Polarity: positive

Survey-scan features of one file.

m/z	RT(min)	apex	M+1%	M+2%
621.072	2.61	4.6e3	-	-
653.066	2.61	4.4e3	-	-
690.752	2.61	4.2e3	-	-
435.539	2.61	3.9e3	-	-
237.002	2.61	7.2e3	-	-
516.288	2.61	5.8e3	-	-
336.396	2.61	4.3e3	-	-
605.330	2.62	1.7e4	59	-
403.891	2.62	1.3e4	72	-
397.889	2.62	6.3e3	-	-
466.250	2.62	6.1e3	-	-
177.138	2.62	4.5e3	-	-
314.606	2.62	4.4e3	-	-
516.780	2.62	1.0e4	-	-
608.314	2.62	8.6e3	41	-
590.257	2.62	7.9e3	-	-
416.540	2.62	6.6e3	64	-
663.379	2.62	5.6e3	-	-
434.235	2.62	4.8e3	-	-
498.779	2.62	4.4e3	-	-
455.238	2.62	4.3e3	-	-
357.508	2.62	4.1e3	-	-
498.530	2.62	4.1e3	64	-
476.772	2.62	3.7e3	-	-
442.589	2.63	2.2e4	77	-
575.340	2.63	1.5e4	68	-
586.331	2.63	6.8e3	60	-
597.320	2.63	4.7e3	66	-
475.992	2.63	4.9e3	48	-
483.937	2.64	2.3e4	78	-
363.210	2.64	2.1e4	-	-
733.849	2.64	7.6e3	60	-
736.393	2.64	6.1e3	84	-
502.216	2.64	5.5e3	-	-
333.701	2.64	5.0e3	-	-
758.370	2.64	4.8e3	47	-
363.459	2.64	1.8e4	-	-
725.399	2.64	1.7e4	89	-
494.772	2.64	1.7e4	13	-
495.280	2.64	8.1e3	-	-
762.053	2.64	5.3e3	49	-
755.360	2.64	4.4e3	-	-
562.618	2.64	3.7e3	87	-
342.834	2.64	3.7e3	-	-
247.170	2.64	3.6e3	-	-
747.379	2.64	3.6e3	-	-
432.220	2.65	5.6e3	-	-
391.949	2.65	5.1e3	-	-
538.944	2.65	4.2e3	-	-
392.201	2.65	4.2e3	-	-
522.265	2.65	4.0e3	65	-
762.729	2.65	3.9e3	-	-
758.884	2.65	3.5e3	64	-
389.252	2.65	4.5e3	-	-
173.928	2.65	3.9e3	-	-
519.763	2.66	2.5e4	48	-
371.226	2.66	1.5e4	-	-
325.210	2.66	6.9e3	-	-
325.539	2.66	3.7e3	-	-
491.255	2.66	3.7e3	-	-
538.738	2.67	4.8e3	-	-
362.237	2.67	4.8e3	-	-
687.319	2.67	9.2e3	75	-
255.942	2.68	1.3e4	-	-
533.293	2.68	3.7e3	-	-
814.921	2.68	2.1e4	90	-
231.907	2.68	6.7e3	-	-
433.193	2.68	6.7e3	73	-
427.193	2.68	5.8e3	-	-
568.915	2.68	5.8e3	101	-
409.725	2.68	5.6e3	-	-
628.836	2.68	5.5e3	58	-
556.267	2.69	2.4e4	89	-
272.186	2.69	1.5e4	-	-
537.612	2.69	1.3e4	21	-
672.351	2.69	1.1e4	69	-
446.237	2.69	6.8e3	49	-
538.279	2.69	5.9e3	-	-
426.938	2.69	5.9e3	-	-
578.311	2.69	5.7e3	57	-
833.895	2.69	5.7e3	77	-
413.455	2.69	5.6e3	75	-
413.955	2.69	4.1e3	-	-
147.091	2.69	1.6e4	13	-
215.128	2.69	9.9e3	-	-
575.299	2.69	7.1e3	99	-
550.939	2.69	5.2e3	101	-
328.157	2.69	5.1e3	59	-
336.196	2.69	4.3e3	-	-
553.785	2.69	3.8e3	63	-
617.360	2.70	1.5e4	-	-
177.952	2.70	7.2e3	-	-
554.042	2.70	4.3e3	-	-
480.253	2.70	4.1e3	-	-
247.170	2.70	3.9e3	-	-
777.881	2.70	1.1e4	48	-
758.973	2.70	1.0e4	-	-
759.175	2.70	7.4e3	-	-
777.636	2.70	7.3e3	40	-
330.202	2.70	5.7e3	-	-
948.466	2.70	5.5e3	-	-
759.375	2.70	5.4e3	-	-
408.765	2.70	4.6e3	-	-
437.864	2.70	4.4e3	70	-
393.757	2.70	4.4e3	-	-
207.123	2.70	3.9e3	-	-
758.577	2.70	3.8e3	-	-
349.534	2.70	3.7e3	-	-
560.259	2.70	3.6e3	-	-
758.772	2.71	7.8e3	-	-
236.073	2.71	4.3e3	-	-
89.507	2.71	3.7e3	-	-
486.415	2.71	3.7e3	111	-
546.291	2.72	1.8e4	68	-
573.308	2.72	9.4e3	63	-
583.704	2.72	6.7e3	-	-
273.955	2.72	6.7e3	-	-
465.922	2.72	6.3e3	-	-
126.994	2.72	5.2e3	-	-
377.178	2.72	5.2e3	63	-
698.371	2.72	5.1e3	80	-
486.920	2.72	4.4e3	-	-
516.310	2.72	1.6e4	58	-
511.759	2.72	1.6e4	-	-
511.509	2.72	1.3e4	-	-
239.966	2.72	8.5e3	-	-
682.011	2.72	7.2e3	-	-
218.148	2.72	6.8e3	-	-
320.724	2.72	4.9e3	36	-
457.785	2.72	4.4e3	-	-
682.342	2.72	4.3e3	-	-
195.962	2.72	3.6e3	-	-
255.942	2.73	1.4e4	-	-
491.936	2.73	5.8e3	81	-
417.226	2.73	4.4e3	44	-
394.877	2.73	2.3e4	61	-
622.803	2.73	1.5e4	71	-
591.807	2.73	8.4e3	90	-
407.524	2.73	6.3e3	54	-
447.568	2.74	1.8e4	-	-
556.298	2.74	1.5e4	84	-
290.941	2.74	5.5e3	-	-
948.716	2.74	4.6e3	-	-
460.214	2.74	4.5e3	78	-
400.583	2.74	1.1e4	64	-
670.848	2.74	5.3e3	70	-
413.879	2.74	4.7e3	88	-
448.235	2.74	4.4e3	-	-
538.785	2.75	4.7e3	-	-
599.390	2.75	2.3e4	36	-
263.138	2.75	1.9e4	-	-
415.253	2.75	1.1e4	-	-
300.196	2.75	1.0e4	-	-
365.866	2.75	8.5e3	46	-
548.291	2.75	6.2e3	56	-
405.166	2.75	4.1e3	-	-
441.263	2.75	3.9e3	-	-
566.839	2.75	3.7e3	-	-
343.538	2.76	2.1e4	58	-
360.236	2.76	1.0e4	23	-
514.804	2.76	7.3e3	55	-
418.555	2.76	4.3e3	-	-
525.865	2.76	1.6e4	-	-
526.068	2.76	1.2e4	-	-
525.676	2.76	9.7e3	-	-
657.081	2.76	9.1e3	44	-
657.333	2.76	7.8e3	-	-
147.034	2.76	5.3e3	-	-
596.653	2.76	4.9e3	96	-
416.201	2.77	2.0e4	41	-
277.802	2.77	1.5e4	-	-
793.440	2.77	1.2e4	38	-
343.131	2.77	1.0e4	-	-
680.360	2.77	9.0e3	38	13
536.800	2.77	4.7e3	-	-
507.935	2.77	4.5e3	94	-
511.302	2.77	3.6e3	-	-
544.628	2.78	1.5e4	72	-
593.329	2.78	6.4e3	-	-
356.685	2.78	6.4e3	-	-
397.432	2.78	5.5e3	-	-
502.266	2.78	5.1e3	-	-
446.264	2.78	4.2e3	-	-
408.214	2.78	3.8e3	56	-
816.431	2.78	3.7e3	75	-
663.886	2.78	1.6e4	66	-
272.933	2.78	9.4e3	-	-
106.085	2.78	7.7e3	-	-
146.060	2.78	3.6e3	-	-
455.574	2.79	8.9e3	79	-
375.223	2.79	4.3e3	-	-
597.314	2.79	4.2e3	-	-
420.764	2.79	3.5e3	44	-
245.138	2.79	5.4e3	-	-
590.034	2.80	1.1e4	-	-
250.605	2.80	8.7e3	-	-
347.176	2.80	7.4e3	-	-
218.974	2.80	4.8e3	-	-
443.604	2.80	1.7e4	41	-
447.601	2.80	1.2e4	79	-
